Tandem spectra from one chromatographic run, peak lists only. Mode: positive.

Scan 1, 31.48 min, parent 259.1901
123.0000 100 | 57.0890 91 | 111.0690 78 | 101.0221 68 | 129.0510 64 | 217.1780 56 | 175.1370 51 | 95.1201 46 | 241.1861 40 | 135.1321 40 | 149.0531 39 | 147.0460 39 | 172.9531 38 | 161.0980 38 | 199.1510 33 | 171.1290 33 | 83.0141 31 | 69.0780 29 | 98.9960 29 | 133.1390 29 | 201.0760 29 | 189.1021 27

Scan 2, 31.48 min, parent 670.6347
634.5900 100 | 652.6741 61 | 316.2341 32 | 280.3150 22 | 558.4730 15 | 397.4481 15 | 408.3570 13 | 557.5470 12 | 635.0580 10 | 298.2490 10 | 425.2951 9 | 119.0580 8 | 102.1200 8 | 523.4091 7 | 71.0340 7 | 502.3881 7 | 281.2761 6 | 95.0081 6 | 360.0500 6 | 334.3400 5 | 355.4030 5 | 313.3160 5

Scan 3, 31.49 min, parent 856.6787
184.0370 100 | 673.6041 61 | 797.5281 18 | 86.0940 10 | 146.9610 10 | 651.6030 4 | 674.1660 4 | 838.5600 3 | 511.4401 3 | 284.1181 3 | 95.1230 2 | 286.9971 2

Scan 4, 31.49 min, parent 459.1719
159.1000 100 | 383.2961 80 | 224.9861 66 | 148.9950 53 | 239.0200 48 | 226.1070 33 | 166.9120 32 | 300.0100 31 | 240.0670 29 | 222.1110 29 | 221.0940 27 | 299.0440 23 | 150.0441 22 | 370.2401 17 | 167.9320 16 | 299.3490 16 | 72.9740 14 | 91.0490 13 | 296.2140 10 | 294.8110 10 | 85.0951 9 | 266.1530 9

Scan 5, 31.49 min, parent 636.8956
339.2600 100 | 603.6201 52 | 339.6801 9 | 337.3220 9 | 341.3541 8 | 603.2350 7 | 121.0810 6 | 95.0930 4 | 81.0970 4 | 109.0770 4 | 265.3250 3 | 247.1791 3 | 135.0480 3 | 414.9510 2 | 430.7791 2 | 556.9980 2 | 71.0340 2 | 111.0690 2 | 486.8481 2 | 148.9680 2

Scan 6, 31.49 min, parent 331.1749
98.8990 100 | 107.9570 15 | 91.1011 14 | 270.9940 14 | 71.0500 12 | 257.0930 11 | 229.0190 11 | 56.8941 11 | 313.1620 9 | 148.9090 8 | 81.0831 8 | 110.9721 7 | 85.0940 7 | 117.0540 6 | 285.2240 6 | 54.9640 6 | 107.1160 6 | 97.0511 6 | 160.9710 5 | 173.0691 5 | 68.9781 5 | 92.0180 5

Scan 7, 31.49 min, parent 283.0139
142.1131 100 | 88.0400 34 | 54.9240 12 | 57.0381 2

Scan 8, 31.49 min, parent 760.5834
184.1420 100 | 185.0551 25 | 186.0681 11 | 86.1040 4

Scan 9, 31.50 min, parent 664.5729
496.3650 100 | 552.3201 93 | 608.4720 56 | 495.2950 39 | 551.2960 19 | 647.5280 15 | 440.2140 15 | 439.2120 10 | 540.9130 8 | 622.8820 6 | 395.2671 6 | 607.3430 5 | 341.3130 5 | 513.8530 5 | 552.9221 4 | 456.7880 4 | 495.8330 4 | 629.5090 3 | 498.6620 3 | 337.2331 3 | 174.9431 2 | 471.8311 2

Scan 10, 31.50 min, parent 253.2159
197.0450 100 | 56.9011 80 | 141.1091 79 | 98.8990 64 | 228.9360 55 | 109.1420 39 | 123.0011 28 | 68.9850 28 | 81.0400 28 | 179.1631 25 | 96.9940 23 | 71.0450 18 | 121.1230 18 | 111.1380 17 | 83.0390 17 | 175.0610 17 | 235.0591 17 | 85.0900 17 | 193.0390 16 | 211.0211 15 | 151.0751 14 | 133.0750 14

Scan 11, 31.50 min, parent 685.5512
570.5151 100 | 359.9190 20 | 355.1040 14 | 358.8490 13 | 429.9800 11 | 356.0260 8 | 225.1690 7 | 184.0350 7 | 91.0570 6 | 284.9420 6 | 429.1640 5 | 239.1410 5 | 72.9320 4 | 430.4101 4 | 428.8620 4 | 359.2260 4 | 166.9930 4 | 571.4180 3 | 95.0861 3 | 121.0450 3 | 299.1890 3 | 149.0561 3

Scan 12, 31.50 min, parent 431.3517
166.9740 100 | 361.0511 67 | 207.0620 21 | 148.9790 21 | 56.9020 19 | 91.0040 18 | 413.3670 18 | 151.0500 16 | 73.0791 16 | 122.9880 16 | 171.0831 16 | 179.1080 16 | 165.9770 15 | 342.9500 15 | 165.0710 15 | 69.0140 14 | 217.2261 13 | 347.1311 12 | 413.0280 12 | 189.0241 11 | 284.7001 11 | 85.0840 11

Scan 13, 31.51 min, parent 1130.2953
355.0641 100 | 298.9970 83 | 358.8920 79 | 284.9961 67 | 281.0690 28 | 300.1440 24 | 342.0211 23 | 356.2520 22 | 626.7180 18 | 429.3630 16 | 429.0370 15 | 341.0990 13 | 224.9990 13 | 104.0750 12 | 269.0000 11 | 227.0201 11 | 241.0040 10 | 430.1660 10 | 223.9810 10 | 642.4570 10 | 732.6340 9 | 343.9360 9

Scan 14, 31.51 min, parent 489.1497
123.0891 100 | 418.9991 93 | 377.3270 78 | 411.0421 76 | 104.9820 73 | 401.1550 45 | 119.1280 42 | 119.9691 34 | 95.0890 25 | 90.9491 24 | 411.4311 23 | 471.2730 21 | 212.0621 19 | 433.1730 19 | 320.9410 18 | 149.0990 17 | 341.1060 16 | 243.0400 16 | 328.2680 16 | 181.0700 15 | 327.2270 14 | 376.9720 14

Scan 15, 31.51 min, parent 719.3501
183.9960 100 | 359.1440 19 | 185.0560 14 | 427.1320 6 | 279.2101 6 | 578.4150 4 | 545.0240 3 | 595.4581 3 | 384.9660 3 | 483.0470 2 | 356.7661 2 | 229.1340 2 | 219.9860 2 | 478.9321 2

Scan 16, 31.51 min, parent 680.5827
607.4410 100 | 551.3331 94 | 495.3060 71 | 663.4830 46 | 575.5040 16 | 409.2400 10 | 381.1930 7 | 662.5541 7 | 439.4331 7 | 494.9601 5 | 435.4720 5 | 383.4620 4 | 439.0060 3 | 496.4350 3 | 184.1690 3 | 95.0580 3 | 383.1320 3 | 512.5650 3 | 210.1881 2 | 491.3320 2 | 662.9410 2 | 547.8640 2

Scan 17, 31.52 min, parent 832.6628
649.6310 100 | 184.0440 70 | 773.5471 37 | 146.9750 20 | 86.0751 14 | 627.6220 9 | 649.1910 5 | 341.2461 4 | 184.9700 3 | 489.2780 3

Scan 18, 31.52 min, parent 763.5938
184.1160 100 | 185.1030 32 | 186.0190 21 | 86.0350 5 | 187.0710 4

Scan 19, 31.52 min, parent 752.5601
184.0201 100 | 628.6851 22 | 86.0441 4 | 146.9991 4 | 361.2120 3 | 125.0440 2

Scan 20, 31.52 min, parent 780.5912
597.5250 100 | 184.1131 97 | 721.5460 51 | 146.9301 46 | 575.5411 34 | 86.1011 21 | 465.2581 5 | 598.2570 3 | 95.0090 3 | 71.0740 2

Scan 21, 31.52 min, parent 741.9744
618.9380 100 | 536.8701 92 | 184.0460 55 | 468.4380 53 | 509.9001 51 | 467.4340 30 | 452.7770 30 | 552.5500 27 | 494.9810 27 | 467.8970 26 | 382.7340 23 | 185.1151 22 | 453.2080 22 | 186.0760 21 | 425.9190 18 | 410.9510 17 | 355.0401 16 | 652.9180 15 | 508.8490 13 | 95.0880 13 | 618.4290 13 | 528.2850 13

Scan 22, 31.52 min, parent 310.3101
101.0650 100 | 58.9911 76 | 56.9891 35 | 265.0970 26 | 111.0460 23 | 95.1280 22 | 83.0500 21 | 275.0990 19 | 69.0981 18 | 80.9990 15 | 109.0581 14 | 293.2880 13 | 121.0590 10 | 292.1081 9 | 71.0670 9 | 142.0530 8 | 54.9140 8 | 191.1041 8 | 67.0270 7 | 233.0530 7 | 117.1420 7 | 107.1310 6

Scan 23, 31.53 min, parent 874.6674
184.0470 100 | 314.2750 33 | 815.6180 28 | 104.0570 7 | 464.4060 6 | 691.5830 6 | 125.0580 4 | 601.6370 4 | 691.8840 3 | 669.6610 2 | 856.7571 2 | 575.5540 2 | 97.1150 2

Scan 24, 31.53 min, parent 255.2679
57.0220 100 | 69.0471 72 | 83.1081 70 | 199.1111 62 | 95.0890 59 | 54.9191 54 | 142.0540 38 | 71.1011 37 | 156.9940 37 | 195.1060 36 | 107.1250 36 | 237.1380 33 | 171.0780 31 | 108.9770 26 | 111.0711 26 | 121.0500 24 | 149.0481 24 | 99.0270 23 | 114.1111 22 | 123.1010 20 | 213.1521 20 | 85.1080 20

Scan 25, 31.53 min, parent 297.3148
227.0580 100 | 56.9751 53 | 54.8960 38 | 225.0010 38 | 69.0001 28 | 81.0590 27 | 91.0441 26 | 73.0181 25 | 97.0770 24 | 280.9330 23 | 279.2101 23 | 95.0951 22 | 110.9850 22 | 83.0531 21 | 225.8900 20 | 71.0670 17 | 282.9960 16 | 85.0920 15 | 139.0270 14 | 133.0020 14 | 121.0020 13 | 228.8920 11

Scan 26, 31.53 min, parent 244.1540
83.0990 100 | 54.9651 84 | 72.9941 24 | 159.8970 23 | 216.0480 14 | 225.9650 12 | 188.0870 10 | 157.8980 9 | 170.0201 6 | 84.9940 5 | 146.0661 5 | 163.1240 5 | 56.9830 5 | 141.0120 5 | 142.1090 5 | 93.0041 5 | 81.0410 5 | 111.8410 5 | 155.0930 4 | 162.1250 4 | 57.9250 3 | 98.9771 3

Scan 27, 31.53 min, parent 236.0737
219.0210 100 | 140.9590 47 | 95.0540 40 | 56.9030 28 | 180.0600 22 | 104.0140 17 | 57.9770 11 | 55.9931 10 | 133.1271 9 | 105.0790 8 | 76.9990 7 | 179.2041 6 | 102.1371 6 | 218.0770 5 | 171.0720 5 | 58.9120 4 | 106.9510 3 | 120.9860 3 | 135.0770 2 | 148.1360 2 | 109.0610 2 | 134.0910 2

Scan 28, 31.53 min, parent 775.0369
315.3340 100 | 314.3100 57 | 184.0970 43 | 513.7921 6 | 510.0850 5 | 467.9340 5 | 541.9360 5 | 425.9030 4 | 185.0190 4 | 714.9490 4 | 592.5220 4 | 482.7420 4 | 146.9130 4 | 577.9180 3 | 383.7410 3 | 552.0500 3 | 86.0490 2 | 605.1620 2 | 315.9320 2 | 440.7141 2

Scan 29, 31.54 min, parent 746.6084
184.0910 100 | 185.0690 14 | 623.5231 7 | 287.3200 6 | 286.2431 4 | 606.5800 3 | 146.9361 3 | 601.6620 2

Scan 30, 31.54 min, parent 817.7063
184.0831 100 | 185.0580 28 | 186.1680 10 | 758.5491 6 | 634.6470 3 | 125.0390 3

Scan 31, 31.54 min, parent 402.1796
99.1030 100 | 226.1280 71 | 296.0920 67 | 225.0551 59 | 239.0750 41 | 222.0770 40 | 239.9160 29 | 100.0350 28 | 149.0201 25 | 295.0690 25 | 240.2500 24 | 221.0020 24 | 171.1000 22 | 314.1821 19 | 299.8850 16 | 166.9970 15 | 72.9951 11 | 299.0610 11 | 128.9971 10 | 184.9931 10 | 226.9900 10 | 150.1171 10

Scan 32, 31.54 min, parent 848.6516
184.0331 100 | 789.6080 18 | 665.6050 9 | 86.0210 8 | 146.9650 6 | 524.9661 3 | 185.0760 2 | 643.7050 2

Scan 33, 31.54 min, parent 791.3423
184.0441 100 | 185.0320 16 | 493.4080 13 | 264.2870 13 | 186.1060 13 | 315.2870 8 | 314.3770 8 | 86.0600 5 | 603.5990 5 | 262.1731 5 | 775.3600 4 | 733.6150 4 | 612.6340 2 | 668.6650 2

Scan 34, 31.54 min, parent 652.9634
554.0700 100 | 469.8571 49 | 526.8950 37 | 585.9220 34 | 427.7800 28 | 512.1511 25 | 511.7770 24 | 484.9181 16 | 357.8270 14 | 385.6910 13 | 558.9720 12 | 581.1320 12 | 399.6650 11 | 469.0680 10 | 486.0100 10 | 484.5450 10 | 442.7361 10 | 426.7800 9 | 637.2291 7 | 385.3630 6 | 443.7921 6 | 428.1240 6

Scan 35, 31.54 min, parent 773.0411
184.0480 100 | 649.5000 18 | 239.0381 17 | 220.9340 14 | 185.0960 10 | 224.9450 10 | 149.0780 9 | 539.7231 9 | 576.1011 8 | 370.2300 8 | 299.1351 8 | 480.9120 8 | 603.2310 7 | 296.2020 7 | 423.9170 7 | 713.0500 7 | 511.7070 6 | 507.9111 6 | 221.2600 6 | 86.0741 6 | 300.0401 5 | 575.7191 5

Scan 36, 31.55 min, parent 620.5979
604.7141 100 | 256.1891 24 | 238.2861 15 | 586.6790 8 | 274.1570 7 | 264.2430 7 | 95.0660 4 | 540.8360 3 | 456.7240 3 | 109.1071 3 | 513.7360 2 | 226.2271 2 | 514.1800 2 | 366.3940 2

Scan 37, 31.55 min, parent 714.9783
425.7910 100 | 467.8520 93 | 510.0150 76 | 513.7250 50 | 355.8390 44 | 482.7601 39 | 440.7700 38 | 605.0701 36 | 578.1860 34 | 383.9450 26 | 541.8760 21 | 520.8320 20 | 398.6660 18 | 424.8531 18 | 466.7050 17 | 577.8510 16 | 471.6761 15 | 540.8810 14 | 481.7070 14 | 563.9520 14 | 478.8071 14 | 562.9270 13

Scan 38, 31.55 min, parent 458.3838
127.0650 100 | 308.3700 82 | 203.0451 43 | 181.1130 35 | 88.0720 21 | 102.0510 18 | 402.2071 14 | 74.0651 13 | 199.0221 12 | 71.0221 12 | 132.8661 11 | 83.0240 11 | 121.0120 10 | 401.1610 10 | 387.2420 9 | 423.4130 9 | 340.7590 8 | 416.3931 7 | 193.0040 7 | 315.2540 7 | 246.9890 7 | 264.9531 7

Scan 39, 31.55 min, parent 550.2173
426.8401 100 | 385.0650 84 | 356.8230 56 | 468.8880 50 | 510.9060 30 | 240.2170 19 | 222.1360 19 | 221.0990 18 | 372.0691 17 | 497.4910 17 | 225.0171 16 | 239.1100 16 | 149.0280 15 | 223.1410 15 | 227.0361 14 | 300.9290 12 | 297.1120 12 | 296.1560 10 | 241.2060 10 | 371.1960 9 | 497.1610 9 | 226.0250 9

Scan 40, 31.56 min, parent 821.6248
183.9881 100 | 638.6461 52 | 762.6141 33 | 185.0761 12 | 86.0640 9 | 124.9571 2 | 146.9520 2

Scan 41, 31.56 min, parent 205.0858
149.8830 100 | 88.0480 87 | 177.8660 80 | 115.1341 53 | 161.1101 52 | 149.0040 50 | 163.9870 46 | 133.0080 43 | 150.1870 42 | 132.0010 38 | 136.1701 37 | 93.9741 36 | 125.1101 33 | 160.0340 32 | 83.0790 31 | 145.1020 30 | 124.0450 27 | 123.0330 25 | 191.1890 24 | 122.0720 24 | 143.0270 23 | 148.0920 22

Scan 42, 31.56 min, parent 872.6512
813.6221 100 | 689.6380 41 | 184.0830 27 | 146.8900 23 | 86.1080 17 | 363.2900 9 | 667.6370 7 | 83.0780 4 | 109.0751 2 | 137.0070 2

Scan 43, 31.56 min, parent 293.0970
123.0120 100 | 101.0471 75 | 148.9930 27 | 56.9401 13 | 197.0250 13 | 275.1671 10 | 70.9730 9 | 95.0630 7 | 59.0521 7 | 237.2180 7 | 83.0601 6 | 68.8850 6 | 257.0821 5 | 107.1181 5 | 121.0070 5 | 81.0420 5 | 151.0780 5 | 175.0890 5 | 84.9530 5 | 54.9550 5 | 93.0070 5 | 177.0460 4

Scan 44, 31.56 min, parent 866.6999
184.0891 100 | 782.6041 20 | 185.0730 11 | 599.6070 11 | 86.0551 10 | 723.5140 7 | 146.9461 4 | 577.5901 4 | 449.4140 3 | 684.4920 3 | 750.6520 3 | 599.1990 2 | 626.7581 2

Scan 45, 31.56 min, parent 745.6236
184.0520 100 | 185.0170 12 | 621.5471 9 | 604.5931 9 | 86.1130 3 | 146.9510 3

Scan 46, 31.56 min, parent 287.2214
99.0311 100 | 69.0540 61 | 269.0891 33 | 123.0810 24 | 135.0310 22 | 227.0900 22 | 160.9200 21 | 64.8871 21 | 119.1280 19 | 188.9790 19 | 54.9810 19 | 147.0780 18 | 213.1501 18 | 109.0690 17 | 80.9420 17 | 171.0630 16 | 149.0130 15 | 163.0700 14 | 270.8830 14 | 125.0310 14 | 159.0721 13 | 62.9610 13

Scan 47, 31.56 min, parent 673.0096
506.8181 100 | 549.1200 99 | 521.8051 95 | 423.0700 94 | 352.7731 88 | 548.7921 85 | 422.7410 77 | 465.1050 75 | 507.2350 74 | 479.8040 73 | 102.0471 71 | 284.1320 65 | 464.7231 63 | 380.9881 60 | 285.2251 56 | 572.3180 51 | 572.6510 51 | 395.8971 49 | 567.2710 48 | 476.2471 46 | 432.7111 44 | 334.8080 42

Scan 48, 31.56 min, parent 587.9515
355.7430 100 | 471.7830 38 | 439.7770 27 | 371.0760 27 | 440.2330 25 | 397.7110 24 | 398.0531 24 | 429.7661 21 | 513.9651 20 | 370.7400 20 | 412.7161 16 | 387.8071 14 | 387.4290 13 | 396.8630 11 | 369.6750 11 | 265.3310 10 | 454.5460 10 | 428.8630 10 | 264.2990 10 | 358.7440 9 | 470.8040 9 | 360.1660 9

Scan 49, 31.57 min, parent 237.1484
95.0840 100 | 219.9641 93 | 58.9350 80 | 57.0030 79 | 161.1360 70 | 81.0880 69 | 120.9630 62 | 105.0281 58 | 69.0160 58 | 109.0201 57 | 148.9820 55 | 111.1380 54 | 54.9141 51 | 135.0760 51 | 219.0651 51 | 191.0950 47 | 83.0360 47 | 177.0710 46 | 136.9931 45 | 97.0690 42 | 140.9320 40 | 96.0461 34

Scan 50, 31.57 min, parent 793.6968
184.0880 100 | 185.0580 23 | 494.4110 17 | 264.2680 15 | 265.2701 13 | 493.4561 9 | 186.0690 9 | 604.5320 9 | 86.1230 8 | 734.6320 6 | 262.3040 6 | 263.1840 4 | 652.6570 4 | 610.5760 3 | 603.5500 3 | 252.2331 3 | 315.3031 2 | 187.0740 2 | 109.0900 2 | 316.2861 2 | 266.3290 2

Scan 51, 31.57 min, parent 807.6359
184.0271 100 | 625.5710 19 | 749.5720 10 | 146.9830 7 | 86.0540 7 | 603.5580 6 | 185.0511 2

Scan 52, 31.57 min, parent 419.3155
171.1400 100 | 84.9961 73 | 148.9930 71 | 149.9651 61 | 57.0020 54 | 172.0990 52 | 151.0301 43 | 97.1320 33 | 403.1890 29 | 385.4141 22 | 133.0220 18 | 365.1911 18 | 109.0340 16 | 197.1150 15 | 305.2681 12 | 69.0550 12 | 89.0140 11 | 213.1390 10 | 257.0041 10 | 168.9631 9 | 298.2310 9 | 355.1890 9

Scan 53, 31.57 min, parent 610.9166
356.0020 100 | 355.0140 76 | 510.8470 55 | 483.8930 29 | 468.7410 25 | 285.0250 20 | 384.9490 19 | 239.0061 18 | 441.8010 17 | 73.0281 16 | 262.2500 14 | 300.0171 14 | 514.8360 14 | 298.8801 13 | 91.0330 12 | 264.2170 12 | 299.2960 11 | 282.0271 11 | 285.8010 11 | 269.0420 10 | 416.1100 10 | 313.3531 10

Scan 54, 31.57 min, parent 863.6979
680.6821 100 | 184.0971 76 | 804.7811 65 | 86.1121 19 | 146.9661 14 | 603.4330 14 | 804.3750 13 | 658.9000 8 | 805.3520 7 | 264.2570 7 | 478.3781 6 | 185.1551 6 | 286.2680 5 | 504.2810 5 | 81.0051 5 | 561.5160 5 | 503.4201 4 | 805.6830 4 | 529.3690 4 | 681.7970 4 | 287.8410 3 | 657.7700 3

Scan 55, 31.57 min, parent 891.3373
314.3221 100 | 623.5010 42 | 806.5690 33 | 747.6570 25 | 607.2590 22 | 605.4170 17 | 86.0970 15 | 874.4261 10 | 147.1750 9 | 146.8560 9 | 184.1721 8 | 832.9111 8 | 184.9601 8 | 524.1820 8 | 748.0390 7 | 607.6201 6 | 547.2610 6 | 796.4911 6 | 887.5390 6 | 605.0610 6 | 137.1730 6 | 845.4080 5

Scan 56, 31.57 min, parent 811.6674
184.1440 100 | 752.6780 15 | 628.6620 15 | 185.0020 12 | 146.9621 2

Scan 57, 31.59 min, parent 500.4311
74.0381 100 | 500.4330 19 | 203.1040 10 | 444.2350 6 | 55.9470 4 | 284.6880 3 | 485.5280 3 | 138.9661 2

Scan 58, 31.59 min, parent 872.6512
814.6511 100 | 690.6931 35 | 146.9881 31 | 184.0060 16 | 813.5350 10 | 668.5840 7 | 363.2870 5 | 185.0450 5 | 80.9010 4 | 689.7580 2 | 690.2930 2 | 233.0831 2 | 855.7330 2

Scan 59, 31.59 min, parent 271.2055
142.0511 100 | 147.0210 89 | 56.8981 85 | 54.9530 67 | 95.0700 63 | 97.1220 60 | 88.0071 56 | 69.0220 56 | 81.0191 55 | 197.0120 47 | 109.0450 45 | 71.0420 44 | 144.9871 38 | 123.0870 37 | 155.0160 36 | 189.1171 35 | 111.1211 34 | 242.9981 33 | 99.0280 33 | 201.1450 32 | 135.0110 31 | 93.0210 30

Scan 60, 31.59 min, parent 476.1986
142.0150 100 | 88.0410 39 | 299.9630 34 | 226.9630 33 | 240.0600 30 | 241.0760 30 | 371.9820 29 | 222.1570 27 | 149.0641 23 | 228.0420 20 | 151.0110 20 | 223.1800 20 | 150.0150 19 | 123.1311 19 | 225.9670 18 | 461.4420 18 | 224.9180 17 | 296.9510 17 | 202.0170 16 | 241.9430 15 | 423.0990 15 | 221.0700 14

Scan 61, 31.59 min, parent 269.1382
99.0150 100 | 100.0330 61 | 56.8950 51 | 158.1890 40 | 70.9281 38 | 84.9620 16 | 252.1351 11 | 95.0260 9 | 154.0080 9 | 192.0350 9 | 86.0071 9 | 69.0441 9 | 227.8500 9 | 196.1431 8 | 105.0680 8 | 169.9631 8 | 88.1030 8 | 171.1200 7 | 197.1350 7 | 55.9600 7 | 83.0010 7 | 109.0310 7

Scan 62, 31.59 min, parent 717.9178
184.0650 100 | 512.8950 47 | 470.7930 37 | 386.8310 36 | 580.9330 36 | 428.9980 23 | 516.8190 21 | 565.9250 20 | 523.7980 20 | 401.7080 16 | 545.0490 16 | 358.8190 15 | 485.7180 14 | 495.7631 14 | 607.9431 13 | 443.6930 13 | 427.6600 11 | 356.7241 11 | 551.9600 11 | 402.8950 10 | 579.8441 10 | 400.8820 10

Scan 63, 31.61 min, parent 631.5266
264.2990 100 | 613.5310 75 | 282.1260 29 | 262.9850 24 | 252.1680 22 | 262.0670 19 | 575.5780 15 | 283.3130 13 | 549.7640 13 | 69.0640 12 | 601.5150 12 | 71.0081 12 | 177.0831 10 | 109.0851 10 | 121.0300 10 | 135.1220 8 | 80.9471 8 | 425.1781 7 | 83.0000 7 | 508.9210 7 | 188.9780 7 | 571.4740 7

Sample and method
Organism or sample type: Homo sapiens
MS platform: Orbitrap Eclipse
Sample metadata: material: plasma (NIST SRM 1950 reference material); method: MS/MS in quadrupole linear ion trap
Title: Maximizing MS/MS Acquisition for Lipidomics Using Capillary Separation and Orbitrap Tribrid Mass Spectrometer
